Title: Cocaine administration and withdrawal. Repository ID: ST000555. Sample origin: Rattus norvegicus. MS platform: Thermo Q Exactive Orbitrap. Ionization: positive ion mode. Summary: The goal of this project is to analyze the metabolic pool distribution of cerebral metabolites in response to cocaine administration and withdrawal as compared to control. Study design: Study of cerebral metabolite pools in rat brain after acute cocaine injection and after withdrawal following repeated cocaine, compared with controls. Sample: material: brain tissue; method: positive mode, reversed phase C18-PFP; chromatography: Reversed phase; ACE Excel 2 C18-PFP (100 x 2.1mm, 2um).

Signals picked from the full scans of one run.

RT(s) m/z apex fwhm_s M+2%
176 876.3 9.2e4 3 -
176 755.6 7.8e4 3 -
176 866.1 7.6e4 2 -
176 567.8 6.0e4 2 -
176 935.0 5.0e4 3 -
176 953.4 4.8e4 3 -
176 479.5 4.7e4 2 -
176 962.3 4.1e4 4 -
176 898.5 4.0e4 5 -
176 571.7 3.5e4 4 -
176 614.1 3.5e4 2 -
176 927.4 3.4e4 3 -
177 441.8 1.5e5 2 19
177 438.8 1.4e5 2 -
177 198.1 9.5e4 4 -
177 864.1 6.8e4 2 -
177 920.3 4.3e4 2 -
177 413.1 4.3e4 2 -
177 277.5 4.1e4 1 -
177 846.9 4.0e4 4 -
177 677.0 3.8e4 9 -
177 635.7 3.7e4 8 -
177 958.5 3.6e4 2 -
177 82.9 3.5e4 16 -
177 952.2 3.5e4 3 -
177 714.3 3.4e4 3 -
177 834.8 3.3e4 3 -
177 275.9 3.1e4 3 -
177 972.7 1.3e5 5 -
177 749.6 8.8e4 3 -
177 690.2 8.4e4 2 -
177 212.9 6.3e4 3 -
177 919.7 5.8e4 3 -
177 621.6 5.7e4 2 -
177 213.9 4.6e4 3 -
177 984.0 4.3e4 4 -
177 778.6 4.3e4 4 -
177 942.1 4.3e4 1 -
177 763.8 4.2e4 3 -
177 979.9 3.6e4 4 -
177 965.9 3.6e4 4 -
177 908.8 3.4e4 3 -
178 739.8 1.1e5 2 -
178 647.2 1.0e5 2 -
178 704.1 8.0e4 2 -
178 705.3 7.3e4 5 -
178 615.2 7.2e4 3 -
178 752.7 7.1e4 3 -
178 236.1 6.2e4 2 -
178 750.1 5.7e4 5 -
178 862.3 5.5e4 3 -
178 602.9 4.9e4 5 -
178 712.5 4.7e4 3 -
178 788.6 4.6e4 2 -
178 754.1 4.1e4 3 -
178 999.6 3.8e4 2 -
178 806.8 3.6e4 4 -
178 816.0 3.5e4 6 -
178 918.4 1.4e5 4 -
178 142.2 1.1e5 2 -
178 663.5 7.6e4 5 -
178 712.8 5.7e4 3 -
178 713.7 5.7e4 2 -
178 747.7 5.2e4 5 -
178 882.7 5.2e4 4 -
178 783.7 5.0e4 3 -
178 660.1 4.6e4 4 -
178 931.0 4.5e4 4 -
178 500.1 4.3e4 2 -
178 880.2 4.2e4 4 -
178 840.5 4.1e4 3 -
178 937.0 4.1e4 4 -
178 823.2 4.0e4 3 -
178 415.2 4.0e4 2 -
178 437.3 3.9e4 2 -
178 610.6 3.8e4 14 -
178 917.0 3.2e4 3 -
178 613.7 1.5e5 2 -
178 917.8 1.2e5 4 -
178 612.6 1.1e5 3 -
178 817.7 8.7e4 3 -
178 657.2 7.1e4 3 -
178 654.5 6.8e4 2 -
178 748.4 6.3e4 2 -
178 887.5 5.9e4 4 -
178 845.9 5.7e4 3 -
178 672.1 5.4e4 2 -
178 635.2 4.8e4 7 -
178 605.4 4.3e4 8 -
178 896.4 4.3e4 5 -
178 829.9 4.2e4 5 -
178 943.8 4.1e4 1 -
178 895.3 4.0e4 4 -
178 624.1 4.0e4 4 -
178 588.6 3.9e4 3 -
178 604.5 3.8e4 5 -
178 811.6 3.4e4 4 -
178 886.4 3.3e4 3 -
178 143.2 3.3e4 12 -
179 850.8 1.5e5 4 -
179 511.5 1.2e5 2 -
179 510.8 1.1e5 4 -
179 724.6 1.1e5 3 -
179 601.1 1.0e5 2 -
179 800.4 9.8e4 5 -
179 233.1 8.7e4 2 -
179 816.8 8.6e4 5 -
179 651.5 7.9e4 3 -
179 250.0 5.8e4 2 -
179 615.7 5.7e4 3 -
179 669.5 5.1e4 4 -
179 708.1 5.0e4 3 -
179 815.4 4.3e4 7 -
179 646.0 4.0e4 6 -
179 693.4 3.9e4 6 -
179 687.9 3.5e4 3 -
179 903.2 3.2e4 4 -
179 653.6 7.2e4 3 -
179 696.2 6.8e4 4 -
179 579.9 5.8e4 2 -
179 814.3 5.1e4 5 -
179 634.1 3.7e4 3 -
179 742.2 3.4e4 3 -
179 670.8 3.2e4 3 -
179 886.8 3.2e4 2 -
180 591.5 9.5e4 3 -
180 210.0 5.6e4 5 -
180 843.0 5.2e4 5 -
180 758.1 4.4e4 4 -
180 827.3 3.6e4 3 -
180 657.6 3.2e4 2 -
180 723.4 1.1e5 2 -
180 695.7 9.8e4 2 -
180 722.2 7.6e4 2 -
180 688.8 5.7e4 2 -
180 671.4 5.1e4 3 -
180 758.6 4.7e4 8 -
180 607.1 4.0e4 3 -
180 715.5 4.0e4 6 -
180 741.0 3.9e4 4 -
180 581.1 3.8e4 1 -
180 668.3 3.5e4 8 -
180 698.9 3.4e4 3 -
180 989.8 3.1e4 6 -
180 600.7 1.5e5 2 -
180 532.0 1.1e5 2 -
180 682.2 1.0e5 2 -
180 800.9 7.7e4 3 -
180 593.2 5.3e4 3 -
180 734.0 3.1e4 4 -
181 709.5 1.5e5 2 -
181 609.0 1.1e5 3 -
181 801.5 7.3e4 4 -
181 597.6 5.9e4 4 -
181 611.8 5.4e4 6 -
181 807.2 5.0e4 3 -
181 637.3 4.3e4 3 -
181 627.6 4.2e4 6 -
181 734.9 4.0e4 2 -
181 262.1 3.8e4 2 -
181 660.8 3.7e4 5 -
181 948.2 3.6e4 2 -
181 784.3 3.5e4 2 -
181 890.3 3.5e4 2 -
181 881.0 3.4e4 2 -
181 664.9 3.1e4 6 -
181 795.6 8.9e4 4 -
181 813.1 8.6e4 1 -
181 609.9 7.9e4 4 -
181 279.2 7.5e4 2 -
181 280.2 6.4e4 2 -
181 812.1 5.5e4 5 -
181 841.1 5.0e4 2 -
181 710.1 4.9e4 2 -
181 531.6 4.4e4 4 -
181 747.9 3.8e4 5 -
181 720.4 3.8e4 4 -
181 560.1 3.8e4 4 -
181 827.0 3.6e4 2 -
181 880.6 3.4e4 4 -
181 619.6 3.1e4 3 -
182 729.5 1.0e5 3 -
182 583.4 6.9e4 3 -
182 636.6 6.2e4 3 -
182 809.0 5.1e4 3 -
182 685.0 4.1e4 4 -
182 781.2 3.7e4 2 -
182 845.2 3.5e4 10 -
182 973.0 3.3e4 5 -
182 216.1 8.8e4 2 -
182 628.2 8.3e4 4 -
182 784.0 4.8e4 4 -
182 711.5 4.5e4 3 -
182 719.5 3.5e4 5 -
182 553.9 3.3e4 2 -
182 628.4 1.0e5 3 -
182 347.3 6.3e4 2 -
182 583.9 4.7e4 3 -
182 706.9 4.5e4 5 -
182 732.0 3.9e4 4 -
182 714.9 3.7e4 2 -
182 348.2 3.1e4 3 -
183 904.7 1.5e5 3 -
183 346.2 9.9e4 2 -
183 402.8 8.1e4 1 -
183 897.6 7.8e4 3 -
183 694.9 5.6e4 2 -
183 808.2 5.5e4 3 -
183 739.3 4.2e4 2 -
183 554.7 3.8e4 2 -
183 225.2 3.7e4 3 -
183 791.5 3.6e4 4 -
183 271.1 3.4e4 2 -
183 922.7 3.3e4 4 -
183 673.7 1.5e5 3 -
183 770.3 1.3e5 2 -
183 766.8 8.4e4 4 -
183 692.2 5.9e4 4 -
183 897.2 5.4e4 3 -
183 807.4 5.0e4 2 -
183 804.0 4.9e4 2 -
183 358.2 4.5e4 2 -
183 751.4 4.1e4 4 -
183 923.2 3.8e4 9 -
183 856.0 3.5e4 4 -
183 646.6 3.3e4 6 -
184 898.1 8.1e4 3 -
184 743.2 6.6e4 4 -
184 614.2 6.5e4 2 -
184 211.2 6.4e4 4 -
184 666.3 6.2e4 3 -
184 592.3 5.5e4 5 -
184 576.5 5.2e4 2 -
184 938.8 4.4e4 3 -
184 757.1 4.1e4 5 -
184 971.9 3.2e4 3 -
184 785.0 3.2e4 4 -
184 854.5 1.2e5 2 -
184 186.1 1.1e5 24 -
184 548.4 1.1e5 2 -
184 765.4 8.1e4 6 -
184 550.3 4.9e4 3 -
184 667.3 4.5e4 6 -
184 566.2 4.1e4 3 -
184 780.0 3.8e4 5 -
184 907.2 3.3e4 2 -
184 724.6 4.9e4 3 -
184 704.5 4.5e4 4 -
184 772.6 4.4e4 6 -
184 647.8 3.9e4 4 -
184 848.2 3.6e4 4 -
184 551.3 3.4e4 6 -
185 719.8 1.3e5 3 -
185 591.7 9.3e4 2 -
185 980.9 8.4e4 3 -
185 704.2 7.9e4 2 -
185 788.3 5.5e4 6 -
185 616.3 5.3e4 4 -
185 332.3 4.8e4 2 -
185 655.4 3.9e4 2 -
185 621.7 3.4e4 3 -
185 806.4 3.1e4 4 -
185 467.5 1.4e5 2 -
185 742.0 1.4e5 2 -
185 589.3 1.3e5 2 -
185 504.4 6.3e4 2 -
185 718.8 6.1e4 3 -
185 795.1 5.6e4 4 -
185 459.2 5.1e4 2 -
185 279.2 4.1e4 3 -
186 795.6 5.4e4 4 -
186 674.7 4.9e4 2 -
186 578.6 4.6e4 4 -
186 273.2 3.6e4 4 -
186 749.4 3.4e4 3 -
186 232.1 3.4e4 3 -
186 747.1 3.4e4 4 -
186 735.6 9.2e4 6 -
186 620.0 7.2e4 3 -
186 640.2 5.5e4 3 -
186 731.0 4.0e4 7 -
186 686.0 3.8e4 2 -
186 612.3 3.2e4 2 -
186 483.2 3.2e4 3 -
186 776.8 7.0e4 3 -
186 777.9 5.7e4 7 -
186 642.4 4.7e4 5 -
186 838.8 4.6e4 2 -
186 877.5 4.3e4 3 -
186 782.6 4.3e4 3 -
186 849.1 3.7e4 2 -
186 858.9 3.3e4 5 -
187 775.1 8.8e4 3 -
187 774.2 7.0e4 5 -
187 614.4 6.1e4 4 -
187 817.6 5.9e4 2 -
187 702.3 5.3e4 4 -
187 585.5 4.9e4 2 -
187 172.2 4.6e4 19 -
187 675.2 4.3e4 8 -
187 821.0 4.0e4 3 -
187 882.2 3.6e4 4 -
187 819.9 3.3e4 5 -
187 645.7 3.2e4 2 -
187 611.2 3.2e4 3 -
187 545.4 3.2e4 3 -
187 879.2 3.1e4 3 -
187 753.2 1.5e5 5 -
187 754.1 1.2e5 3 -
187 853.9 6.1e4 3 -
187 802.6 4.6e4 5 -
187 640.6 4.3e4 2 -
187 824.7 4.3e4 2 -
187 816.4 4.0e4 2 -
187 683.2 4.0e4 3 -
187 209.1 3.7e4 17 -
188 828.6 1.2e5 2 -
188 976.2 1.1e5 2 -
188 378.2 8.3e4 3 -
188 785.3 7.2e4 5 -
188 658.4 5.7e4 2 -
188 615.4 4.8e4 2 -
188 826.3 4.1e4 4 -
188 629.2 4.0e4 2 -
188 637.1 3.8e4 3 -
188 613.2 3.3e4 9 -
188 757.2 1.3e5 3 -
188 171.0 9.6e4 3 -
188 639.4 5.7e4 4 -
188 652.7 4.6e4 2 -
188 567.6 4.3e4 2 -
188 616.7 4.0e4 2 -
188 746.7 3.9e4 3 -
188 907.5 3.8e4 3 -
188 827.6 3.8e4 3 -
188 764.2 3.6e4 2 -
188 618.9 3.6e4 4 -
188 630.7 3.4e4 5 -
188 790.1 3.3e4 5 -
188 722.4 3.1e4 4 -
188 824.2 1.3e5 3 -
188 455.0 1.1e5 2 -
188 649.8 1.0e5 3 -
188 156.1 8.4e4 2 -
188 638.9 7.0e4 2 -
188 348.1 6.4e4 2 -
188 993.9 5.8e4 2 -
188 773.2 5.8e4 6 -
188 659.7 5.1e4 2 -
188 822.1 5.0e4 4 -
188 798.5 4.9e4 4 -
188 155.1 4.9e4 26 -
188 741.3 4.0e4 4 -
188 301.2 3.8e4 3 -
188 284.0 3.5e4 2 -
188 783.7 3.4e4 7 -
188 448.2 3.3e4 2 -
188 849.4 3.2e4 4 -
188 860.6 3.2e4 2 -
188 848.5 3.1e4 4 -
189 570.5 1.4e5 2 -
189 759.5 1.3e5 3 -
189 138.3 1.2e5 2 -
189 662.0 7.8e4 2 -
189 734.0 7.6e4 4 -
189 505.7 6.4e4 2 -
189 868.3 6.0e4 4 -
189 908.3 5.8e4 4 -
189 806.1 5.7e4 3 -
189 806.8 5.2e4 2 -
189 799.5 5.1e4 5 -
189 691.9 5.1e4 2 -
189 740.3 4.5e4 2 -
189 692.9 4.1e4 3 -
189 704.9 4.1e4 3 -
189 804.9 4.0e4 2 -
189 850.2 3.8e4 3 -
189 744.5 3.6e4 4 -
189 871.7 3.6e4 6 -
189 875.2 3.5e4 5 -
189 561.5 3.4e4 6 -
189 664.0 3.3e4 5 -
189 870.8 3.2e4 4 -
189 605.9 1.5e5 3 -
189 694.8 9.1e4 3 29
189 908.6 8.9e4 4 -
189 763.5 8.9e4 2 -
189 752.7 8.1e4 3 -
189 926.5 6.6e4 2 -
189 346.2 5.3e4 2 -
189 906.4 5.2e4 3 -
189 608.1 4.4e4 5 -
189 673.0 4.3e4 2 -
189 836.8 3.9e4 4 -
189 817.1 3.9e4 3 -
189 846.9 3.9e4 5 -
189 818.2 3.6e4 9 -
189 843.7 3.5e4 4 -
189 804.1 3.5e4 3 -
189 506.4 3.4e4 4 -
